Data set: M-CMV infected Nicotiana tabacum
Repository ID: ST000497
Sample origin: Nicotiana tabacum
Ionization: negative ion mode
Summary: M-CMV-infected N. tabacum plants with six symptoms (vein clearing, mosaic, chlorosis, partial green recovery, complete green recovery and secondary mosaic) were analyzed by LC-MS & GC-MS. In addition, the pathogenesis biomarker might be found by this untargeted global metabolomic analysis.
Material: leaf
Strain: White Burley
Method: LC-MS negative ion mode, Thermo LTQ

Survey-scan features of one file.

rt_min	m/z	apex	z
1.04	305.0	3.7e3	-
1.04	218.4	1.3e3	-
1.04	342.1	1.1e3	-
1.04	271.1	7.5e2	-
1.04	320.0	7.3e2	-
1.06	252.8	1.4e3	-
1.07	302.9	3.3e3	-
1.07	312.7	3.0e3	1
1.07	402.3	2.3e3	1
1.07	194.0	2.3e3	-
1.07	535.3	2.0e3	1
1.07	338.2	1.4e3	-
1.07	537.3	9.5e2	-
1.07	669.4	9.4e2	-
1.07	312.1	7.3e2	-
1.07	477.3	4.1e3	1
1.07	269.0	2.5e3	1
1.07	267.0	2.4e3	-
1.07	302.4	2.2e3	-
1.07	401.1	2.0e3	-
1.07	212.1	2.0e3	-
1.07	359.1	1.9e3	1
1.07	235.0	1.8e3	-
1.07	493.3	1.3e3	-
1.07	291.0	1.1e3	-
1.07	417.2	8.9e2	-
1.07	324.9	8.0e2	-
1.07	551.2	8.0e2	-
1.08	245.0	2.1e3	-
1.08	268.1	1.3e3	-
1.08	249.0	1.3e3	-
1.08	308.2	9.7e2	-
1.08	397.0	7.6e2	-
1.09	202.0	3.0e3	-
1.09	206.0	1.4e3	-
1.09	236.9	1.2e3	-
1.11	253.4	8.9e2	-
1.12	297.1	1.8e3	-
1.12	373.1	1.4e3	-
1.13	247.0	3.1e3	-
1.14	503.3	2.1e3	1
1.15	259.1	1.5e3	1
1.16	257.2	1.5e3	-
1.17	267.1	2.5e3	1
1.17	245.0	1.5e3	-
1.17	346.1	2.0e3	1
1.17	313.2	1.6e3	-
1.17	405.1	1.4e3	-
1.17	295.0	1.1e3	-
1.17	234.2	8.5e2	-
1.17	316.1	7.8e2	-
1.18	172.1	2.7e3	-
1.18	258.1	1.7e3	-
1.18	280.0	1.7e3	-
1.18	281.1	1.7e3	-
1.18	302.1	1.6e3	-
1.18	160.2	1.1e3	-
1.18	494.2	1.1e3	-
1.18	303.1	9.2e2	-
1.18	294.9	9.2e2	-
1.18	216.1	8.7e2	-
1.18	437.1	8.5e2	-
1.19	228.1	1.2e3	-
1.19	377.1	1.1e3	1
1.20	225.9	4.7e3	-
1.20	230.0	1.7e3	-
1.21	286.1	7.4e2	-
1.21	222.1	1.6e3	-
1.21	326.8	9.0e2	-
1.22	470.2	8.4e2	-
1.23	178.3	3.0e3	-
1.24	250.1	9.1e2	-
1.24	468.2	7.8e2	1
1.24	285.2	7.5e2	-
1.25	190.2	1.4e3	-
1.26	282.1	1.4e3	-
1.26	503.0	2.5e3	1
1.26	380.1	1.0e3	1
1.27	396.6	1.1e3	-
1.27	317.1	9.2e2	-
1.28	373.2	2.9e3	1
1.28	459.2	1.9e3	1
1.28	349.1	7.6e2	-
1.28	383.2	6.7e2	-
1.29	259.1	1.2e3	-
1.30	610.2	1.3e3	-
1.30	467.3	1.2e3	-
1.31	217.0	3.8e3	-
1.31	402.9	8.8e2	-
1.31	170.1	3.3e3	-
1.31	300.2	7.4e2	-
1.32	178.3	2.6e3	-
1.33	188.0	1.4e3	-
1.33	650.3	1.4e3	-
1.33	353.3	1.1e3	1
1.34	361.2	3.8e3	-
1.34	611.1	1.7e3	1
1.34	142.1	1.7e3	-
1.34	305.1	7.4e2	-
1.35	311.2	1.8e3	1
1.36	234.1	3.8e3	-
1.36	291.1	1.9e3	-
1.37	289.0	5.9e3	1
1.37	327.0	3.1e3	-
1.37	509.2	3.1e3	-
1.37	343.0	2.6e3	-
1.37	525.1	2.4e3	-
1.37	315.1	2.2e3	-
1.37	261.0	1.7e3	-
1.37	224.0	1.3e3	-
1.37	477.9	1.1e3	-
1.37	110.3	9.4e2	-
1.37	303.1	9.3e2	-
1.37	419.3	9.0e2	-
1.37	778.1	7.7e2	-
1.38	281.2	4.0e3	-
1.38	400.3	3.8e3	-
1.38	304.1	2.2e3	-
1.38	285.9	2.0e3	-
1.38	401.2	1.8e3	-
1.38	926.1	9.9e2	-
1.38	549.1	7.7e2	-
1.39	194.9	5.5e3	-
1.39	308.0	3.3e3	-
1.39	267.0	2.3e3	-
1.39	635.0	8.8e2	-
1.39	381.3	7.1e2	-
1.39	205.1	4.0e3	-
1.39	309.1	1.2e3	-
1.39	321.2	1.0e3	-
1.39	319.4	8.8e2	-
1.39	481.4	7.6e2	-
1.40	220.1	2.5e3	-
1.40	217.2	1.9e3	-
1.40	194.2	1.9e3	-
1.40	236.3	1.6e3	-
1.40	301.1	9.9e2	-
1.40	221.1	9.3e2	-
1.40	320.1	7.9e2	-
1.40	324.1	7.2e2	-
1.41	771.2	7.1e2	-
1.42	341.1	4.0e3	1
1.42	359.0	1.1e3	-
1.42	727.3	7.4e2	1
1.43	323.2	1.7e3	-
1.43	633.3	1.1e3	-
1.43	258.0	8.7e2	-
1.43	235.0	1.6e3	-
1.43	437.2	1.5e3	1
1.43	302.1	1.0e3	-
1.44	280.1	1.1e3	-
1.45	421.1	4.1e3	1
1.45	382.1	2.5e3	-
1.45	210.1	2.2e3	-
1.45	293.1	2.1e3	-
1.45	140.1	1.7e3	-
1.45	664.9	1.6e3	1
1.45	497.3	6.9e2	-
1.46	386.0	2.1e3	1
1.46	327.0	9.6e2	-
1.46	460.3	8.9e2	1
1.47	343.1	1.6e3	-
1.47	277.1	1.1e3	-
1.47	388.3	9.3e2	-
1.47	326.1	7.1e2	-
1.47	216.0	4.6e3	-
1.47	665.3	8.3e2	1
1.48	176.1	1.4e3	-
1.48	249.2	1.3e3	-
1.48	223.9	1.1e3	-
1.48	372.4	6.9e2	-
1.49	353.0	1.4e3	1
1.50	500.3	1.1e3	-
1.51	293.1	3.7e3	-
1.51	279.1	1.9e3	-
1.51	285.2	1.5e3	-
1.51	280.2	1.4e3	-
1.51	634.2	1.3e3	-
1.51	242.0	1.1e3	-
1.51	245.1	4.9e3	-
1.51	335.1	9.8e2	-
1.51	470.0	8.5e2	-
1.51	307.1	7.5e2	-
1.52	239.0	1.9e3	-
1.52	228.1	1.5e3	-
1.52	222.1	1.1e3	-
1.52	444.3	8.4e2	-
1.52	383.2	7.7e2	-
1.52	317.3	7.4e2	-
1.52	323.2	7.2e2	-
1.53	515.2	2.3e3	1
1.53	317.8	8.9e2	-
1.53	890.4	7.1e2	-
1.53	423.2	6.8e2	-
1.54	267.2	2.8e3	-
1.54	367.2	1.5e3	1
1.54	330.2	8.7e2	-
1.55	293.2	2.6e3	-
1.55	250.2	2.1e3	-
1.55	343.0	1.9e3	1
